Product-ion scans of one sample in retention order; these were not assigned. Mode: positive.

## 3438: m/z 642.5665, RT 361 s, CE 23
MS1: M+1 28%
73.0648(3164)
102.1277(9999)
111.9226(2778)
184.0738(4316)
191.1067(4047)
262.2157(2798)
361.1586(2607)
381.3858(3269)
464.8915(2873)
466.2976(2761)
616.3979(2785)

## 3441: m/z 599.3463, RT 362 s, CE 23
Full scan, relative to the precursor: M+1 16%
244.9487(916)
264.2697(1015)
314.0843(8993)
315.0891(798)
335.2936(793)
346.0389(717)
590.3415(2776)
590.8398(1932)
599.3430(9999)

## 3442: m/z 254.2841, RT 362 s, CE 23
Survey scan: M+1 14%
83.0856(53)
254.2841(9999)

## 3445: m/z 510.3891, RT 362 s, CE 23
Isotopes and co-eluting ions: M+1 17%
132.8835(7953)
206.9135(9999)
233.2040(7998)
283.8522(8766)
396.0040(8928)
413.5004(8766)
437.8277(9083)
491.0905(9009)

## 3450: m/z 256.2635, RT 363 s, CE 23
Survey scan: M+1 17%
256.2633(9999)

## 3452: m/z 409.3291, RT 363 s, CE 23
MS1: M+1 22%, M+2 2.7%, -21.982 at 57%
87.0553(287)
98.0107(50)
407.6680(52)
409.3287(9999)

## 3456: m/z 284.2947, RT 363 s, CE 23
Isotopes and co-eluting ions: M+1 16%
284.2945(9999)

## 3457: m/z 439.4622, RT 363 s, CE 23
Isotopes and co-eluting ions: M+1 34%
175.1345(9848)
326.7109(8544)
339.0393(8041)
426.8924(9999)

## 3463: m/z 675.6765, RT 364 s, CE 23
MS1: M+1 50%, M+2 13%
184.0735(3664)
185.0767(672)
224.2574(358)
303.3048(760)
321.3156(1986)
337.1442(414)
338.3418(9999)
441.5167(414)
483.0323(401)
673.3973(413)

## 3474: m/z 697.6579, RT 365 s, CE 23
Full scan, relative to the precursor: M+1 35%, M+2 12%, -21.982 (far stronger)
184.0731(3472)
186.0366(2928)
239.0944(4105)
240.2335(2809)
243.7562(2567)
294.3654(2867)
295.1006(4001)
297.2766(2883)
322.1123(2867)
329.2423(8039)
369.1223(9999)
539.1633(2945)
629.4811(6687)
695.0037(2973)

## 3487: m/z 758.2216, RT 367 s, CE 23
81.0205(351)
125.1091(319)
149.0452(1069)
167.0557(934)
184.0733(8100)
221.0838(1765)
225.0437(1133)
239.0948(1877)
281.0509(4008)
295.1036(585)
299.0618(9999)
341.0171(713)
355.0701(3706)
359.0280(2812)
415.0372(3825)
429.0882(5024)
443.3517(332)
503.1072(5400)
504.1069(428)
516.0361(390)
575.4655(632)
616.5013(601)
617.5132(1343)
699.4614(890)
714.4702(370)
745.8724(381)
758.2275(738)

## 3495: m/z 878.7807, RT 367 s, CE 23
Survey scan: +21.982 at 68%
164.8065(1944)
184.0739(5888)
283.0193(2822)
326.3389(1764)
338.3420(9999)
369.3014(3820)
397.3313(5971)
425.9565(1760)
499.4868(2073)
565.1646(2137)
596.4514(1719)
705.0240(1887)

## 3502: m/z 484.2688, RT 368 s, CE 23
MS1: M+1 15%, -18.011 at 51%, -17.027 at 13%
64.9773(1382)
86.0522(1113)
202.0656(1653)
484.2732(9999)

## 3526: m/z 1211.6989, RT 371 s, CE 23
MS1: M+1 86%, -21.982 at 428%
289.9714(196)
312.0791(189)
323.0019(204)
336.0659(1174)
513.8442(204)
690.8120(177)
898.6195(895)
1193.6880(1921)
1211.6995(9999)

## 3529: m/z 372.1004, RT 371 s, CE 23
73.0468(1396)
91.0574(1573)
147.9039(565)
150.8162(631)
215.1608(589)
285.0092(1084)
286.0098(2876)
356.0707(9999)

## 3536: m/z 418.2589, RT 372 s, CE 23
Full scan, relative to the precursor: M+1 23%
55.7131(8661)
59.7572(9081)
73.9263(9296)
84.2253(8461)
85.3027(9096)
98.4894(8857)
111.6721(9438)
129.5074(8007)
162.8111(9999)

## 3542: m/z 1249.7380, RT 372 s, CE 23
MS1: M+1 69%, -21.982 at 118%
884.6050(62)
1249.7384(9999)

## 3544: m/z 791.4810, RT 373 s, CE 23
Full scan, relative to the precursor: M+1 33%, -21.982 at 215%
94.1171(107)
184.0734(4233)
185.0767(292)
198.1025(119)
260.9147(109)
317.3059(115)
388.8912(106)
449.2031(111)
463.2214(165)
605.5515(210)
606.5543(1141)
773.5856(335)
791.4809(9999)

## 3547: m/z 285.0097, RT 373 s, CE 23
268.9774(9045)
285.0095(9999)

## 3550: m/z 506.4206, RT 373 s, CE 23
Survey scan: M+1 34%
58.5681(7895)
63.2357(8969)
131.6455(9999)
166.0843(7944)
278.2218(8222)
362.4690(7909)
397.5800(8012)
443.0243(8178)

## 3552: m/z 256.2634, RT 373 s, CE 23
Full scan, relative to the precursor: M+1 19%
256.2633(9999)

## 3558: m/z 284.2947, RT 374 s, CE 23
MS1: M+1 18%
284.2946(9999)

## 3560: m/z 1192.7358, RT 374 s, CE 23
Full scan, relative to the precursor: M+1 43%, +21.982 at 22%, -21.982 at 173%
738.5839(131)
900.6378(3581)
901.6406(9999)
902.6415(439)
1148.7465(300)
1192.7357(8432)

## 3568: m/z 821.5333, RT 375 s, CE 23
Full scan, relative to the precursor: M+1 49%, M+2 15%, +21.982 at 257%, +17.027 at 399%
184.0730(3008)
209.8841(356)
311.2384(747)
339.2891(9999)
359.0302(396)
385.2739(3496)
459.2490(1653)
483.2498(2254)
528.5560(397)
551.0425(392)
649.5229(524)
743.8698(424)
821.5284(1661)

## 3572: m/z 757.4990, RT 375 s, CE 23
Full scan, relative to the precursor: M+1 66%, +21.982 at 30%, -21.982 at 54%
94.9460(819)
120.9663(1835)
136.1380(657)
167.0558(1357)
184.0731(3352)
201.2247(688)
221.0848(1701)
225.0432(1022)
239.0956(2344)
239.8868(726)
261.8906(687)
262.2138(660)
267.3221(690)
281.0514(3423)
295.1032(867)
299.0616(9926)
313.2737(1356)
325.2746(908)
327.2900(886)
341.0197(1512)
355.0698(4609)
359.0280(3733)
415.0370(4699)
419.2170(1247)
429.0876(7148)
431.2169(4487)
433.2327(8910)
445.2319(9999)
447.2491(5922)
459.2491(1428)
483.4351(779)
503.1075(7363)
527.2714(826)
554.1512(839)
617.9413(673)
757.4962(6611)

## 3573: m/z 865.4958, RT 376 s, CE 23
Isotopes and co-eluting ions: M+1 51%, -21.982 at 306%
118.0242(53)
184.0731(79)
237.7582(61)
286.9909(64)
297.1591(62)
444.2811(52)
445.5338(70)
463.2194(117)
509.2008(91)
639.2513(77)
865.4959(9999)

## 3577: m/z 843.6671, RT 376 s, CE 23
89.0596(388)
120.9660(517)
131.0702(234)
133.0859(736)
165.0912(114)
175.0968(196)
177.1123(441)
184.0730(635)
221.1387(164)
277.2158(665)
283.0184(354)
303.2321(109)
321.2432(284)
339.2889(790)
361.2716(184)
385.2732(521)
407.2554(1233)
447.2589(997)
459.2477(4829)
460.2515(395)
487.2210(211)
505.2322(9999)
506.2362(1042)
559.3837(3606)
560.3875(135)
826.6414(468)

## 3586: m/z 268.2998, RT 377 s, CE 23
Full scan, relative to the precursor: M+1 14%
62.7988(102)
80.8696(120)
145.4928(112)
151.5590(107)
159.0424(100)
268.2998(9999)

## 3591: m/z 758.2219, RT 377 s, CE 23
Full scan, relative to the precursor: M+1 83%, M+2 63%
149.0451(1457)
167.0555(902)
184.0732(6161)
221.0850(1221)
225.0434(1191)
237.7725(354)
239.0953(2004)
242.1494(333)
248.2507(337)
281.0511(3357)
295.1031(701)
299.0617(9999)
313.2742(368)
319.0327(350)
325.2739(645)
341.0182(1337)
355.0693(3625)
359.0281(3217)
359.0494(327)
386.6646(337)
415.0366(4477)
419.2191(450)
429.0887(5991)
431.2176(1163)
432.2216(363)
433.2324(2021)
434.2362(463)
445.2326(2007)
446.2367(585)
447.2486(770)
459.2479(499)
503.1071(5268)
511.2981(388)
617.5135(2308)
699.4593(1006)
758.2199(555)

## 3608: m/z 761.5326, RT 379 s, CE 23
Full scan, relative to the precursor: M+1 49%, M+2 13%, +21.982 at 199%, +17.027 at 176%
153.0241(386)
184.0733(9999)
185.0772(1023)
282.0525(419)
299.0624(1471)
300.0635(1008)
301.0604(1180)
302.0601(651)
325.2741(1420)
339.2896(1079)
356.0717(675)
357.0685(657)
360.0283(581)
417.0346(893)
418.0345(605)
430.0884(693)
431.0884(653)
432.0890(737)
500.3935(400)
504.1096(449)
505.1067(506)
506.1065(857)
636.7888(395)
750.7671(427)

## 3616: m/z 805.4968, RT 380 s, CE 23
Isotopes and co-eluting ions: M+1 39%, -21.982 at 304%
184.0732(2037)
185.0767(173)
339.2895(79)
620.5292(58)
787.5995(154)
805.4960(9999)

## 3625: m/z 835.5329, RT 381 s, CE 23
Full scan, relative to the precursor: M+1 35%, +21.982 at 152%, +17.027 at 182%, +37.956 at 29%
130.0348(850)
184.0735(6323)
261.9537(850)
265.2272(812)
299.0611(983)
355.0709(1494)
356.0723(1570)
357.0675(1132)
492.2962(838)
570.5586(842)
575.5022(9999)
835.5421(1026)

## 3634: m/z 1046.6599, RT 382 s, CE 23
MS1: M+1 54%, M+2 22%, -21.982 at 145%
884.6099(63)
1046.6595(9999)

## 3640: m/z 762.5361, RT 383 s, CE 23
184.0733(9999)
498.3788(4456)
500.3933(1691)

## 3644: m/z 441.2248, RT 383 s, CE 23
54.9286(151)
441.2250(9999)

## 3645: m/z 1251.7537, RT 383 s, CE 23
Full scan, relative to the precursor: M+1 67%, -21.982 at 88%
147.8971(92)
151.1639(95)
315.8600(92)
341.2210(105)
347.0716(96)
697.5236(131)
1008.6169(101)
1008.8183(104)
1047.6553(129)
1163.5668(107)
1251.7537(9999)

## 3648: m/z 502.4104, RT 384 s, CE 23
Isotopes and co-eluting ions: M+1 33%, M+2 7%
125.8603(2910)
238.7282(3383)
262.1985(3322)
264.2682(8798)
266.1737(3220)
281.0529(5073)
299.0623(9999)
369.2997(3457)
415.0359(5507)
439.3987(3479)

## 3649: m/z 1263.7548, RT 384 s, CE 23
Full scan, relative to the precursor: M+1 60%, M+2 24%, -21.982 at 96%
1263.7543(9999)

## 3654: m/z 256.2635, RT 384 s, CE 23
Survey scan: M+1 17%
256.2632(9999)

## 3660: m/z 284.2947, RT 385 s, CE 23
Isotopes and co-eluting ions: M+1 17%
284.2945(9999)

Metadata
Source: Homo sapiens
Acquired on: Thermo Orbitrap Exploris 240
Run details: treatment: HCMV infection (TB40/E-GFP); material: cultured fibroblast cells; time: 48 hours post infection; strain: HFF-hTERT fibroblasts; chromatography: Reversed phase; Phenomenex Kinetex C18 (100 x 2.1mm,2.6um)
Data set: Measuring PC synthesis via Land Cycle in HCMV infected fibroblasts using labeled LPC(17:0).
